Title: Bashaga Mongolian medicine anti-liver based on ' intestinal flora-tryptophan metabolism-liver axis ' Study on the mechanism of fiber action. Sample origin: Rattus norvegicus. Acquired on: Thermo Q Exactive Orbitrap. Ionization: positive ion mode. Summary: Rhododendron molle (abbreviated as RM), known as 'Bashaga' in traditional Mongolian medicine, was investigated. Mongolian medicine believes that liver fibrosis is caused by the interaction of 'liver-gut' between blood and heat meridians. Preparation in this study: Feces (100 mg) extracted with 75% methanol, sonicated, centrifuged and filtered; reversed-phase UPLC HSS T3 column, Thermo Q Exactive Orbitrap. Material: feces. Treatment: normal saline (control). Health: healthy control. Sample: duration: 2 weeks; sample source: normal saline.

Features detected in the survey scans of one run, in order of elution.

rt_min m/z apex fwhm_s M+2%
9.06 499.3764 2.8e5 28 -
9.06 373.2742 2.0e5 9 -
9.06 828.0142 1.5e5 17 -
9.06 100.9572 1.4e5 67 -
9.09 487.8341 1.3e6 9 -
9.09 293.2477 1.3e6 11 -
9.09 383.3275 1.3e6 9 -
9.09 310.2743 1.1e6 9 -
9.09 295.2634 9.7e5 17 -
9.09 546.3532 4.2e5 9 -
9.09 439.3209 3.1e5 15 -
9.09 508.3402 2.7e5 9 -
9.09 869.5638 2.5e5 19 -
9.09 891.5746 2.3e5 17 -
9.09 256.3000 1.8e5 41 -
9.09 412.2333 1.7e5 13 -
9.09 326.3782 1.2e5 58 -
9.13 465.8213 1.5e6 9 -
9.13 454.8301 9.4e5 9 -
9.13 371.2950 8.0e5 9 -
9.13 359.2017 4.2e5 17 -
9.13 446.3166 3.8e5 9 -
9.13 847.5498 3.0e5 19 -
9.13 100.0117 2.8e5 37 -
9.13 781.5097 2.4e5 13 -
9.13 554.5146 1.5e5 13 -
9.13 130.1659 1.3e5 30 -
9.17 443.8077 1.9e6 9 -
9.17 432.8168 1.8e6 9 -
9.17 413.3781 1.6e6 82 -
9.17 864.6252 1.5e6 9 -
9.17 697.5225 1.3e6 11 -
9.17 325.2377 1.3e6 9 -
9.17 309.2425 1.2e6 13 -
9.17 675.5406 1.1e6 13 -
9.17 432.2673 1.1e6 28 -
9.17 429.2828 9.5e5 9 -
9.17 277.2164 8.6e5 17 -
9.17 484.4730 5.5e5 13 -
9.17 293.2112 4.9e5 24 -
9.17 130.1542 3.3e5 39 -
9.17 825.5358 3.3e5 19 -
9.17 201.2352 3.0e5 39 -
9.17 828.5137 2.1e5 15 -
9.17 759.9993 2.0e5 24 -
9.17 247.1671 2.0e5 15 -
9.17 248.1496 1.7e5 30 -
9.17 100.0145 1.6e5 69 -
9.17 508.3560 1.4e5 17 -
9.17 718.3984 1.4e5 11 -
9.17 377.2634 1.4e5 11 -
9.20 281.2478 2.1e6 9 -
9.20 253.2528 1.8e6 11 -
9.20 411.3261 1.7e6 9 -
9.20 263.2372 1.5e6 9 -
9.20 421.7946 1.5e6 9 -
9.20 441.2619 1.2e6 13 -
9.20 359.2947 1.1e6 6 -
9.20 410.8036 8.8e5 6 -
9.20 396.2048 7.6e5 13 -
9.20 419.3164 6.9e5 9 -
9.20 321.2405 6.3e5 9 -
9.20 255.0841 6.2e5 9 -
9.20 402.2904 5.1e5 11 -
9.20 245.2264 4.8e5 11 -
9.20 803.5230 3.9e5 22 -
9.20 596.4345 3.6e5 9 -
9.20 130.1643 3.3e5 48 -
9.20 447.2904 2.1e5 22 -
9.20 737.9859 2.0e5 26 -
9.20 185.0078 2.0e5 80 -
9.24 385.2562 1.0e6 9 -
9.24 112.5201 7.8e5 19 -
9.24 329.2690 4.2e5 11 -
9.24 311.2581 3.9e5 13 -
9.24 463.2438 2.7e5 11 -
9.24 359.7035 2.4e5 24 -
9.24 661.4070 2.1e5 26 -
9.24 109.5158 2.0e5 59 -
9.24 891.5226 2.0e5 24 -
9.24 151.1120 1.5e5 9 -
9.27 201.1640 2.1e6 6 -
9.27 482.3995 1.9e6 6 -
9.27 307.2270 1.7e6 15 -
9.27 501.3398 1.7e6 9 -
9.27 175.1484 1.7e6 11 -
9.27 245.1902 1.7e6 6 -
9.27 365.3203 1.7e6 13 -
9.27 411.3624 1.6e6 11 -
9.27 229.1952 1.6e6 9 -
9.27 191.1796 1.4e6 6 -
9.27 205.1590 1.3e6 15 -
9.27 315.2684 1.3e6 6 -
9.27 161.1327 1.2e6 11 -
9.27 147.1170 1.2e6 9 -
9.27 163.1483 1.1e6 11 -
9.27 135.1170 9.9e5 11 -
9.27 109.1017 9.1e5 9 -
9.27 497.3607 8.9e5 19 -
9.27 275.2370 8.4e5 6 -
